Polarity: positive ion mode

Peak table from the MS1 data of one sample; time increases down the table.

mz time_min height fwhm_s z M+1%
540.551 16.92 2.1e1 4 - -
586.543 16.92 1.7e1 6 - -
215.123 16.92 1.3e1 3 - -
569.575 16.92 1.3e1 6 - -
592.574 16.93 3.3e1 5 - -
522.501 16.93 2.7e1 6 - -
574.540 16.93 2.5e1 4 - -
602.561 16.93 2.5e1 4 - -
393.297 16.93 2.4e1 5 - -
537.518 16.93 2.2e1 4 - -
487.378 16.93 1.6e1 7 - -
136.025 16.93 1.0e1 7 - -
650.648 16.94 3.7e1 4 - -
635.626 16.94 2.9e1 8 - -
616.580 16.94 2.6e1 7 - -
633.620 16.94 2.3e1 3 - -
563.542 16.94 1.9e1 6 - -
657.602 16.94 1.6e1 4 - -
521.472 16.94 1.6e1 4 - -
514.546 16.94 1.1e1 5 - -
653.677 16.94 9.0e0 4 - -
658.628 16.95 2.6e1 4 - -
538.521 16.95 2.5e1 6 - -
702.675 16.95 1.4e1 3 - -
758.753 16.95 1.2e1 5 - -
112.020 16.95 7.1e0 3 - -
486.515 16.95 6.1e0 4 - -
579.576 16.95 2.0e1 5 - -
587.540 16.95 1.9e1 4 - -
551.525 16.95 1.7e1 4 - -
569.594 16.95 1.5e1 6 - -
509.499 16.95 1.1e1 4 - -
158.968 16.95 6.1e0 5 - -
593.573 16.96 2.6e1 6 - -
569.469 16.97 1.0e1 5 - -
198.193 16.98 1.5e1 4 - -
585.514 16.98 1.4e1 3 - -
173.138 16.98 1.3e1 4 - -
808.751 16.98 7.8e0 5 - -
619.432 16.98 7.5e0 6 - -
698.652 16.99 2.5e1 6 - -
392.312 16.99 2.2e1 4 - -
561.504 16.99 1.4e1 4 - -
622.640 17.00 2.7e1 4 - -
692.703 17.00 2.4e1 5 - -
549.513 17.00 1.9e1 5 - -
282.284 17.00 1.3e1 4 - -
625.515 17.00 1.1e1 4 - -
492.468 17.00 7.1e0 3 - -
614.567 17.00 2.0e1 3 - -
105.958 17.01 1.2e1 3 - -
496.467 17.02 1.4e1 5 - -
265.959 17.02 1.0e1 3 - -
626.681 17.02 7.1e0 5 - -
391.297 17.03 3.1e1 4 - -
491.434 17.03 1.0e1 5 - -
669.607 17.04 2.0e1 6 - -
441.299 17.04 1.7e1 3 - -
136.028 17.04 7.3e0 5 - -
552.554 17.05 3.6e1 5 - -
652.664 17.05 3.2e1 6 - -
602.563 17.05 2.6e1 4 - -
570.475 17.05 1.8e1 4 - -
684.642 17.05 1.8e1 5 - -
632.609 17.06 3.7e1 9 - -
535.506 17.06 1.8e1 5 - -
657.612 17.06 1.5e1 3 - -
758.672 17.06 1.1e1 3 - -
619.591 17.06 3.2e1 4 - -
546.506 17.06 2.7e1 12 - -
524.515 17.07 3.6e1 7 - -
616.581 17.07 3.5e1 6 - -
548.516 17.07 3.2e1 8 - -
688.667 17.07 3.1e1 3 - -
623.631 17.07 2.8e1 4 - -
706.713 17.07 2.5e1 4 - -
677.674 17.07 2.2e1 5 - -
368.392 17.07 2.0e1 3 - -
554.565 17.08 3.7e1 7 - -
649.647 17.08 3.5e1 3 - -
103.957 17.08 3.4e1 4 - -
340.349 17.08 2.0e1 4 - -
572.519 17.08 1.9e1 8 - -
639.668 17.09 1.7e1 3 - -
928.247 17.09 8.1e0 4 - -
660.645 17.10 3.9e1 4 - -
550.536 17.10 3.6e1 10 - -
528.541 17.10 1.5e1 3 - -
129.991 17.10 1.5e1 4 - -
149.027 17.10 1.1e1 6 - -
573.517 17.11 2.5e1 7 - -
406.332 17.11 2.1e1 5 - -
512.528 17.11 1.9e1 8 - -
226.959 17.11 1.9e1 5 - -
747.697 17.11 1.0e1 7 - -
579.560 17.11 3.2e1 3 - -
392.292 17.11 1.8e1 4 - -
147.940 17.11 1.4e1 5 - -
542.569 17.11 1.3e1 7 - -
504.450 17.11 1.0e1 5 - -
743.521 17.12 3.3e1 5 - -
600.547 17.12 2.3e1 4 - -
686.213 17.12 2.2e1 7 - -
102.096 17.12 1.3e1 5 - -
497.474 17.12 9.7e0 6 - -
808.727 17.12 7.1e0 4 - -
927.252 17.12 7.1e0 3 - -
577.549 17.13 3.8e1 7 - -
669.621 17.13 2.6e1 5 - -
642.602 17.13 2.4e1 6 - -
522.508 17.13 2.3e1 4 - -
684.221 17.13 2.3e1 4 - -
532.486 17.13 2.0e1 4 - -
543.448 17.13 1.6e1 3 - -
359.248 17.13 1.6e1 5 - -
713.663 17.13 1.2e1 4 - -
605.582 17.14 3.6e1 6 - -
752.517 17.14 3.6e1 2 - -
645.615 17.14 3.3e1 9 - -
549.515 17.14 2.7e1 4 - -
391.288 17.14 2.7e1 9 - -
656.607 17.14 2.5e1 7 - -
661.635 17.14 2.4e1 4 - -
520.491 17.14 2.1e1 5 - -
561.510 17.14 1.8e1 6 - -
667.707 17.14 1.7e1 4 - -
673.658 17.14 1.7e1 4 - -
712.689 17.14 1.5e1 7 - -
757.694 17.14 8.5e0 6 - -
603.551 17.15 3.3e1 6 - -
526.534 17.15 2.8e1 4 - -
615.560 17.15 2.8e1 8 - -
628.575 17.15 2.6e1 5 - -
685.211 17.15 2.6e1 4 - -
732.699 17.15 2.2e1 4 - -
468.455 17.15 1.6e1 5 - -
700.236 17.15 1.2e1 4 - -
586.532 17.16 2.4e1 3 - -
103.960 17.16 2.2e1 5 - -
158.967 17.16 2.1e1 4 - -
512.512 17.16 1.9e1 4 - -
547.491 17.16 1.8e1 4 - -
698.220 17.16 1.7e1 6 - -
695.493 17.16 1.4e1 3 - -
630.595 17.17 3.8e1 10 - -
644.610 17.17 3.5e1 8 - -
551.536 17.17 2.6e1 6 - -
626.656 17.17 2.2e1 4 - -
537.514 17.17 2.0e1 11 - -
105.957 17.17 1.3e1 8 - -
492.452 17.17 9.9e0 7 - -
629.571 17.17 2.7e1 12 - -
562.524 17.17 2.6e1 5 - -
535.504 17.17 1.8e1 6 - -
331.212 17.17 1.3e1 6 - -
619.600 17.18 3.3e1 6 - -
419.325 17.18 3.3e1 9 - -
665.664 17.18 3.2e1 4 - -
659.621 17.18 2.9e1 4 - -
720.688 17.18 2.8e1 5 - -
226.958 17.18 2.4e1 3 - -
691.689 17.18 2.3e1 7 - -
572.524 17.18 2.3e1 5 - -
756.706 17.18 1.4e1 5 - -
556.477 17.18 1.4e1 7 - -
480.462 17.18 1.1e1 4 - -
265.967 17.19 2.9e1 10 - -
656.617 17.19 2.6e1 4 - -
571.484 17.19 2.4e1 8 - -
510.515 17.19 2.2e1 5 - -
523.498 17.19 2.1e1 2 - -
587.534 17.19 2.1e1 3 - -
565.551 17.20 3.7e1 20 - -
589.546 17.20 2.9e1 12 - -
661.660 17.20 2.8e1 4 - -
581.583 17.20 2.8e1 4 - -
671.620 17.20 2.2e1 5 - -
525.518 17.20 2.1e1 3 - -
619.455 17.20 1.4e1 5 - -
616.572 17.21 3.7e1 7 - -
602.558 17.21 3.4e1 4 - -
482.406 17.21 1.9e1 2 - -
259.157 17.21 9.1e0 6 - -
680.671 17.22 2.6e1 4 - -
619.585 17.22 3.6e1 3 - -
672.639 17.22 3.4e1 5 - -
706.706 17.22 3.3e1 4 - -
217.108 17.22 2.6e1 15 - -
615.547 17.22 2.5e1 4 - -
102.091 17.22 1.8e1 7 - -
742.729 17.22 1.3e1 3 - -
103.130 17.22 5.1e0 4 - -
582.596 17.23 3.8e1 5 - -
676.662 17.23 3.3e1 4 - -
591.568 17.23 3.1e1 8 - -
601.554 17.23 2.9e1 5 - -
528.555 17.23 1.9e1 5 - -
624.644 17.24 3.8e1 7 - -
649.638 17.24 3.4e1 6 - -
575.425 17.24 2.0e1 5 - -
